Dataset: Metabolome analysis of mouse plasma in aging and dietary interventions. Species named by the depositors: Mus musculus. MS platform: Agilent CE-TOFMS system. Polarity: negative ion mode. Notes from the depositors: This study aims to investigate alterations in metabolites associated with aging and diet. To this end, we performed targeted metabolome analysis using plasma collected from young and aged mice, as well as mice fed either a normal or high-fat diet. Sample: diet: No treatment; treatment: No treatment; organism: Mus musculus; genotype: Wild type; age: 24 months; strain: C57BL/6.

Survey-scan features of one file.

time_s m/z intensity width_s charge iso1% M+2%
391 61.856 1.4e3 10 - - -
392 60.166 6.8e3 5 - - -
392 92.313 3.2e3 9 - - -
392 344.977 1.6e3 31 - - -
392 62.190 1.4e3 7 - - -
393 121.303 2.1e3 9 - - -
393 118.400 1.9e3 7 - - -
393 61.372 1.9e3 3 - - -
394 118.185 1.9e3 4 - - -
394 120.644 3.3e3 7 - - -
394 60.844 2.9e3 5 - - -
394 118.672 1.7e3 7 - - -
395 60.292 5.5e3 5 - - -
395 120.280 5.3e3 3 - - -
395 60.573 3.6e3 7 - - -
395 294.981 2.4e3 75 - - -
396 61.089 3.1e3 6 - - -
396 77.021 1.4e3 12 - - -
396 120.204 6.0e3 5 - - -
396 61.682 1.6e3 7 - - -
396 66.000 1.4e3 6 - - -
397 119.962 6.3e3 5 - - -
397 120.638 3.3e3 5 - - -
397 121.143 2.7e3 5 - - -
397 121.939 1.4e3 5 - - -
398 134.044 2.8e3 77 - - -
398 58.941 4.7e3 5 - - -
398 106.025 1.8e3 12 - - -
399 60.799 2.8e3 4 - - -
400 61.445 1.8e3 3 - - -
400 120.172 7.2e3 14 - - -
400 92.224 4.5e3 6 - - -
400 92.363 2.8e3 9 - - -
401 194.984 2.9e3 5 - - -
401 92.615 1.6e3 5 - - -
402 58.807 4.2e3 5 - - -
402 61.504 1.8e3 7 - - -
402 118.964 1.6e3 9 - - -
403 118.299 2.0e3 8 - - -
404 61.308 2.0e3 11 - - -
404 106.021 1.9e3 6 - - -
404 92.336 3.2e3 16 - - -
404 94.992 1.6e3 5 - - -
404 121.714 1.5e3 4 - - -
405 60.391 4.8e3 5 - - -
405 194.989 3.1e3 9 - - -
406 60.319 5.1e3 5 - - -
406 120.830 2.8e3 7 - - -
406 119.898 7.2e3 8 - - -
406 120.000 6.1e3 5 - - -
406 60.437 4.4e3 8 - - -
408 121.457 1.7e3 6 - - -
408 61.564 1.6e3 6 - - -
409 120.242 5.6e3 7 - - -
409 92.313 3.3e3 6 - - -
409 120.881 2.7e3 6 - - -
410 58.941 4.5e3 11 - - -
410 106.025 2.2e3 13 - - -
410 89.025 1.4e3 15 - - -
410 118.261 2.1e3 7 - - -
410 75.983 2.0e3 3 - - -
411 60.184 6.5e3 4 - - -
411 92.683 1.4e3 5 - - -
412 92.335 3.3e3 8 - - -
412 124.036 2.5e3 5 - - -
412 118.927 1.7e3 6 - - -
412 61.801 1.4e3 4 - - -
412 61.235 2.3e3 9 - - -
412 62.130 1.3e3 7 - - -
413 60.563 3.5e3 5 - - -
414 58.971 4.2e3 15 - - -
414 64.995 1.4e3 7 - - -
415 58.793 4.1e3 7 - - -
415 120.459 3.9e3 7 - - -
415 106.021 2.1e3 7 - - -
416 121.380 1.9e3 6 - - -
416 60.609 3.5e3 7 - - -
416 118.204 1.9e3 5 - - -
418 120.274 5.4e3 6 - - -
418 61.354 2.1e3 7 - - -
418 118.248 2.0e3 5 - - -
419 58.718 4.2e3 5 - - -
419 118.754 1.7e3 7 - - -
420 61.509 1.7e3 3 - - -
420 344.983 1.5e3 4 - - -
420 120.721 3.0e3 6 - - -
422 61.746 1.5e3 6 - - -
422 58.905 4.0e3 5 - - -
422 58.500 2.3e3 6 - - -
423 92.268 3.7e3 4 - - -
424 118.261 2.0e3 9 - - -
424 121.714 1.5e3 11 - - -
424 62.061 1.4e3 6 - - -
424 58.615 3.5e3 8 - - -
425 60.369 4.7e3 6 - - -
425 118.888 1.5e3 8 - - -
426 60.166 6.9e3 11 - - -
426 61.180 2.5e3 6 - - -
426 61.217 2.4e3 5 - - -
426 152.059 1.9e3 14 - - -
426 91.036 1.7e3 3 - - -
426 120.172 7.1e3 7 - - -
426 120.561 3.7e3 8 - - -
426 86.002 2.1e3 61 - - -
426 123.993 2.0e3 55 - - -
426 118.799 1.6e3 4 - - -
426 61.737 1.4e3 3 - - -
427 120.612 3.3e3 6 - - -
427 60.799 2.8e3 9 - - -
428 92.246 3.9e3 7 - - -
428 94.991 1.5e3 6 - - -
428 73.030 1.4e3 36 - - -
429 92.436 2.3e3 5 - - -
430 60.202 6.1e3 4 - - -
430 120.382 4.7e3 5 - - -
430 344.977 1.5e3 35 - - -
430 121.406 1.9e3 7 - - -
430 61.509 1.6e3 5 - - -
431 60.287 5.3e3 8 - - -
432 121.143 2.7e3 7 - - -
432 144.996 2.3e3 39 - - -
432 66.000 1.5e3 62 - - -
432 72.994 1.5e3 37 - - -
432 122.228 1.3e3 4 - - -
433 58.749 4.2e3 7 - - -
433 682.020 1.7e3 6 - - -
433 61.760 1.5e3 7 - - -
434 118.242 2.1e3 5 - - -
434 122.036 2.7e3 4 - - -
436 60.518 3.9e3 6 - - -
436 60.935 2.4e3 7 - - -
436 61.149 2.5e3 4 - - -
436 92.486 2.1e3 4 - - -
436 121.894 1.3e3 7 - - -
438 60.504 3.9e3 5 - - -
438 60.722 3.1e3 11 - - -
438 61.326 2.0e3 7 - - -
439 118.837 1.7e3 7 - - -
440 120.242 5.7e3 4 - - -
440 118.957 1.8e3 5 - - -
440 61.536 1.6e3 3 - - -
441 194.988 3.0e3 7 - - -
442 77.022 2.2e3 19 - - -
442 98.968 4.8e3 43 - - -
442 118.646 1.9e3 5 - - -
443 92.436 2.3e3 6 - - -
443 655.993 1.5e3 7 - - -
444 60.835 2.6e3 10 - - -
444 92.218 4.7e3 13 - - -
444 58.971 4.2e3 5 - - -
444 92.296 3.4e3 5 - - -
446 75.980 2.5e3 290 - - -
448 120.753 3.0e3 7 - - -
449 60.636 3.4e3 5 - - -
449 106.021 1.8e3 14 - - -
449 121.727 1.4e3 5 - - -
450 121.143 2.8e3 5 - - -
450 121.521 1.6e3 4 - - -
450 61.582 1.6e3 8 - - -
450 121.598 1.7e3 4 - - -
451 61.994 4.5e3 5 - - -
451 60.518 3.8e3 5 - - -
451 121.637 1.6e3 6 - - -
452 61.991 4.8e3 16 - - -
452 61.381 1.8e3 6 - - -
452 72.993 1.3e3 5 - - -
454 92.246 4.1e3 5 - - -
454 92.335 3.0e3 6 - - -
454 61.641 1.6e3 6 - - -
456 60.166 7.0e3 25 - - -
456 60.963 2.4e3 9 - - -
456 61.902 1.4e3 8 - - -
457 60.423 4.6e3 8 - - -
457 92.224 4.2e3 5 - - -
458 60.935 2.5e3 5 - - -
458 655.989 1.5e3 14 - - -
458 69.966 1.4e3 15 - - -
458 124.040 2.0e3 6 - - -
459 60.799 3.0e3 9 - - -
459 120.996 2.4e3 6 - - -
459 62.024 2.2e3 4 - - -
460 58.642 3.9e3 6 - - -
460 121.169 2.3e3 8 - - -
460 64.991 1.4e3 7 - - -
460 120.804 2.7e3 5 - - -
460 194.984 2.4e3 6 - - -
460 118.128 1.9e3 7 - - -
460 655.996 1.4e3 5 - - -
462 60.890 2.5e3 6 - - -
462 92.637 1.4e3 5 - - -
462 60.835 2.8e3 8 - - -
462 60.862 2.7e3 4 - - -
463 92.470 2.2e3 6 - - -
463 61.499 1.6e3 5 - - -
464 120.172 6.8e3 19 - - -
464 61.171 2.2e3 5 - - -
464 134.043 2.1e3 7 - - -
464 117.944 1.4e3 5 - - -
464 121.547 1.6e3 7 - - -
465 118.047 1.8e3 6 - - -
466 62.024 2.3e3 4 - - -
467 61.994 4.2e3 3 - - -
467 60.763 3.0e3 5 - - -
467 194.988 2.7e3 49 - - -
467 61.135 2.4e3 5 - - -
467 61.162 2.4e3 5 - - -
467 118.970 1.7e3 5 - - -
468 58.937 4.5e3 5 - - -
468 120.484 3.8e3 3 - - -
468 92.582 1.7e3 5 - - -
468 73.028 1.3e3 5 - - -
468 61.199 2.3e3 5 - - -
469 92.218 4.2e3 7 - - -
469 60.482 4.1e3 7 - - -
469 121.354 1.9e3 7 - - -
469 118.438 1.8e3 5 - - -
470 61.454 1.9e3 6 - - -
470 61.527 1.8e3 5 - - -
470 129.003 1.6e3 7 - - -
471 60.500 4.1e3 7 - - -
471 92.290 3.8e3 12 - - -
471 121.175 2.3e3 5 - - -
472 118.489 1.8e3 6 - - -
472 92.626 1.5e3 7 - - -
472 60.184 6.8e3 12 - - -
473 92.313 3.3e3 7 - - -
473 124.036 2.3e3 26 - - -
475 60.238 6.0e3 6 - - -
475 60.545 3.8e3 15 - - -
475 60.963 2.5e3 7 - - -
475 118.628 1.7e3 7 - - -
476 60.202 6.4e3 5 - - -
476 60.301 5.3e3 6 - - -
476 58.856 4.0e3 7 - - -
476 61.094 3.0e3 6 - - -
477 124.040 2.2e3 7 - - -
477 118.894 1.5e3 5 - - -
478 120.357 4.5e3 4 - - -
478 60.477 4.1e3 6 - - -
479 60.772 2.9e3 11 - - -
479 120.894 2.5e3 13 - - -
480 118.400 1.8e3 6 - - -
480 120.395 4.2e3 3 - - -
480 61.281 2.0e3 9 - - -
481 106.021 1.7e3 3 - - -
481 61.956 1.3e3 13 - - -
482 118.096 1.8e3 4 - - -
482 92.285 3.4e3 3 - - -
482 120.990 2.3e3 5 - - -
482 118.932 1.7e3 9 - - -
482 121.623 1.5e3 5 - - -
483 655.992 1.6e3 40 - - -
484 120.868 2.4e3 5 - - -
484 60.166 6.7e3 7 - - -
484 128.998 2.2e3 53 - - -
485 69.967 2.2e3 27 - - -
485 118.514 1.7e3 5 - - -
485 73.028 1.4e3 17 - - -
485 61.929 1.3e3 9 - - -
486 60.572 3.7e3 10 - - -
486 120.810 2.7e3 5 - - -
486 118.476 1.8e3 5 - - -
487 120.172 6.9e3 5 - - -
487 122.040 2.4e3 9 - - -
488 120.401 4.2e3 3 - - -
488 92.268 3.7e3 7 - - -
488 92.313 3.5e3 15 - - -
488 121.765 1.3e3 5 - - -
489 121.804 1.3e3 5 - - -
489 61.089 2.7e3 4 - - -
489 92.469 2.2e3 6 - - -
489 655.985 1.4e3 7 - - -
489 121.829 1.4e3 4 - - -
490 60.477 4.0e3 6 - - -
490 120.907 2.3e3 9 - - -
490 118.856 1.6e3 9 - - -
491 60.328 4.9e3 5 - - -
491 60.518 3.9e3 6 - - -
491 61.655 1.5e3 7 - - -
491 118.793 1.5e3 5 - - -
491 64.991 1.3e3 13 - - -
491 62.268 1.3e3 6 - - -
492 58.909 3.9e3 5 - - -
492 77.023 1.6e3 9 - - -
492 61.805 1.5e3 8 - - -
493 92.190 4.6e3 5 - - -
493 121.701 1.4e3 7 - - -
494 60.337 5.1e3 5 - - -
494 134.044 2.2e3 29 - - -
494 61.231 2.2e3 9 - - -
494 106.025 1.8e3 22 - - -
495 120.242 5.2e3 3 - - -
495 60.781 2.8e3 7 - - -
496 60.166 6.9e3 17 - - -
497 61.536 1.7e3 7 - - -
497 62.085 1.3e3 6 - - -
497 117.983 1.5e3 7 - - -
498 129.003 2.0e3 6 - - -
498 118.311 1.8e3 5 - - -
499 121.823 1.3e3 5 - - -
500 121.380 1.8e3 5 - - -
500 121.476 1.6e3 5 - - -
501 61.395 1.8e3 5 - - -
501 61.687 1.5e3 6 - - -
501 61.094 2.9e3 7 - - -
501 118.450 1.8e3 4 - - -
501 121.662 1.5e3 5 - - -
502 119.987 5.9e3 7 - - -
502 118.856 1.5e3 6 - - -
503 92.229 4.1e3 8 - - -
503 134.047 2.0e3 15 - - -
503 61.746 1.4e3 4 - - -
503 61.212 2.3e3 3 - - -
504 92.358 2.9e3 7 - - -
504 124.040 2.5e3 5 - - -
504 92.632 1.5e3 6 - - -
505 62.028 2.4e3 5 - - -
505 124.036 2.1e3 15 - - -
505 655.994 1.4e3 7 - - -
505 121.470 1.8e3 9 - - -
506 61.354 1.8e3 7 - - -
507 91.038 3.6e3 6 - - -
507 60.414 4.2e3 5 - - -
507 106.021 1.7e3 8 - - -
508 61.728 1.4e3 7 - - -
509 60.265 5.4e3 5 - - -
509 58.793 4.0e3 3 - - -
509 121.290 1.8e3 6 - - -
509 120.172 6.5e3 9 - - -
509 118.463 1.7e3 5 - - -
509 655.985 1.6e3 11 - - -
510 120.906 2.3e3 3 - - -
510 61.563 1.6e3 6 - - -
510 118.628 1.5e3 4 - - -
511 60.206 6.3e3 8 - - -
511 118.362 1.8e3 9 - - -
511 120.945 2.4e3 5 - - -
511 62.024 2.2e3 9 - - -
511 118.894 1.6e3 7 - - -
512 61.723 1.4e3 5 - - -
512 122.125 1.3e3 9 - - -
513 61.117 2.4e3 5 - - -
513 118.185 1.8e3 5 - - -
513 118.412 1.7e3 4 - - -
513 61.591 1.6e3 5 - - -
514 122.045 2.2e3 5 - - -
515 92.223 4.5e3 9 - - -
515 118.122 1.8e3 9 - - -
515 655.995 1.4e3 11 - - -
515 58.807 4.0e3 4 - - -
515 60.885 2.6e3 8 - - -
515 72.994 1.9e3 60 - - -
515 118.109 1.9e3 6 - - -
516 58.941 4.7e3 11 - - -
516 120.536 3.4e3 5 - - -
516 92.291 3.4e3 5 - - -
517 58.829 4.0e3 4 - - -
517 118.356 1.7e3 8 - - -
517 61.618 1.7e3 7 - - -
517 118.084 1.7e3 12 - - -
517 59.958 7.0e3 7 - - -
518 60.382 4.6e3 6 - - -
518 120.612 3.1e3 7 - - -
518 120.727 2.7e3 3 - - -
518 121.765 1.4e3 7 - - -
519 80.976 3.0e3 77 - - -
519 61.326 1.9e3 8 - - -
519 121.419 1.7e3 3 - - -
519 106.024 1.7e3 13 - - -
519 73.028 1.5e3 35 - - -
521 120.242 5.2e3 7 - - -
521 60.591 3.5e3 6 - - -
521 120.587 3.2e3 4 - - -
522 98.968 7.0e3 42 - - -
522 69.966 5.0e3 30 - - -
522 61.595 1.6e3 5 - - -
523 121.714 1.5e3 9 - - -
523 123.988 4.0e3 3 3 15 -
523 62.227 1.4e3 5 - - -
523 62.305 1.4e3 7 - - -
524 60.229 6.0e3 7 - - -
524 92.161 5.8e3 5 - - -
524 58.646 3.9e3 5 - - -
525 120.906 2.5e3 9 - - -
525 60.391 4.7e3 11 - - -
525 58.860 4.5e3 8 - - -
525 60.944 2.6e3 6 - - -
525 121.374 1.9e3 6 - - -
526 60.618 3.5e3 5 - - -
526 61.554 1.8e3 8 - - -
526 344.976 1.4e3 7 - - -
527 61.773 1.4e3 5 - - -
529 77.997 4.6e3 46 - - -
529 58.735 4.2e3 5 - - -
529 118.957 1.8e3 5 - - -
529 61.865 1.4e3 5 - - -
529 110.972 5.0e3 5 - - -
529 94.015 4.3e3 5 - - -
529 61.518 1.7e3 7 - - -
530 121.175 2.4e3 10 - - -
